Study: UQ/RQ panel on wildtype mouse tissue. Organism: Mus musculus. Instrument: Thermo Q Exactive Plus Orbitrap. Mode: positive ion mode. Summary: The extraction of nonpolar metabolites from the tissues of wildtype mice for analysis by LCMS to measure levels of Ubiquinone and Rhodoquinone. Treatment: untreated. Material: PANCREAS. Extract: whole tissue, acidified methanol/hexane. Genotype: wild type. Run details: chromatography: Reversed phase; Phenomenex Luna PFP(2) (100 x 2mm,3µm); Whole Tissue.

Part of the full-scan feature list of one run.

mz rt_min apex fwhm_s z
912.540 11.17 1.9e4 7 -
826.471 11.17 3.1e4 13 -
877.556 11.17 2.2e4 3 -
827.494 11.17 1.7e4 5 -
868.522 11.17 1.7e4 1 -
828.522 11.18 2.9e4 3 -
862.527 11.18 2.7e4 3 -
927.508 11.18 1.5e4 3 -
839.548 11.18 3.4e4 11 -
878.588 11.19 3.3e4 20 -
879.564 11.19 1.6e4 2 -
707.539 11.19 2.6e4 13 -
867.524 11.19 2.1e4 1 -
880.591 11.19 1.7e4 8 -
758.854 11.19 1.7e4 3 -
874.463 11.19 2.6e4 1 -
884.515 11.20 2.9e4 4 -
907.543 11.20 1.9e4 9 -
900.527 11.21 1.5e4 2 -
758.212 11.21 1.8e4 19 -
613.518 11.21 1.6e4 13 -
815.540 11.23 2.5e4 3 -
779.569 11.23 2.6e4 7 -
881.498 11.23 1.9e4 2 -
923.503 11.23 1.7e4 3 -
894.543 11.23 1.7e4 8 -
760.217 11.23 1.7e4 17 1
831.558 11.23 2.0e4 7 -
900.534 11.24 1.8e4 4 -
863.549 11.24 1.8e4 2 -
931.525 11.24 1.6e4 4 -
872.477 11.24 1.5e4 1 -
881.510 11.24 1.9e4 2 -
829.543 11.25 1.6e4 3 -
874.489 11.25 2.4e4 2 -
863.563 11.25 2.2e4 2 -
779.552 11.25 1.7e4 2 -
822.591 11.26 1.6e4 4 -
883.506 11.27 3.1e4 6 -
795.563 11.27 2.4e4 7 -
863.561 11.27 2.1e4 1 -
815.553 11.27 2.0e4 4 -
795.557 11.28 2.2e4 2 -
820.581 11.28 1.8e4 2 -
872.476 11.28 1.6e4 2 -
844.501 11.28 1.6e4 2 -
828.528 11.29 2.2e4 1 1
800.554 11.29 1.7e4 1 -
923.501 11.29 1.6e4 4 -
863.564 11.30 2.6e4 1 -
854.573 11.30 1.7e4 2 -
866.481 11.30 2.8e4 2 -
884.516 11.31 2.8e4 5 -
778.441 11.31 1.7e4 2 -
819.591 11.31 2.8e4 20 -
828.525 11.31 2.7e4 1 -
829.546 11.31 1.8e4 2 -
880.589 11.31 1.8e4 3 -
843.504 11.31 1.7e4 3 -
939.476 11.31 1.5e4 7 -
826.466 11.32 2.1e4 2 -
857.517 11.32 1.7e4 1 -
839.554 11.32 3.2e4 1 -
815.681 11.32 2.1e4 3 -
851.470 11.32 2.1e4 2 -
875.494 11.32 1.7e4 4 -
815.557 11.33 1.8e4 1 -
881.513 11.33 1.7e4 3 -
798.588 11.33 2.3e4 1 -
875.506 11.33 1.8e4 2 -
943.484 11.33 1.7e4 4 -
829.536 11.33 1.6e4 4 -
826.482 11.33 1.9e4 1 -
779.555 11.34 2.2e4 2 -
724.797 11.34 1.9e4 1 -
862.534 11.34 2.8e4 3 -
867.499 11.35 1.6e4 3 -
883.501 11.35 2.8e4 6 -
851.485 11.35 1.8e4 3 -
822.594 11.35 1.8e4 4 -
880.590 11.35 1.7e4 1 -
900.538 11.35 2.0e4 4 -
815.681 11.35 2.3e4 2 -
778.443 11.35 1.8e4 2 -
828.537 11.36 2.5e4 7 -
877.555 11.36 1.7e4 1 -
842.478 11.36 2.4e4 6 1
798.588 11.36 2.3e4 2 -
705.579 11.36 1.8e4 3 -
875.498 11.36 1.7e4 4 -
844.502 11.37 1.5e4 1 -
705.571 11.37 1.5e4 1 -
874.481 11.37 2.4e4 1 -
867.510 11.38 2.2e4 1 -
822.591 11.39 1.7e4 2 -
815.554 11.39 2.1e4 7 -
862.533 11.39 2.4e4 2 -
863.553 11.39 1.8e4 2 -
799.552 11.39 1.6e4 4 -
843.485 11.40 1.6e4 2 -
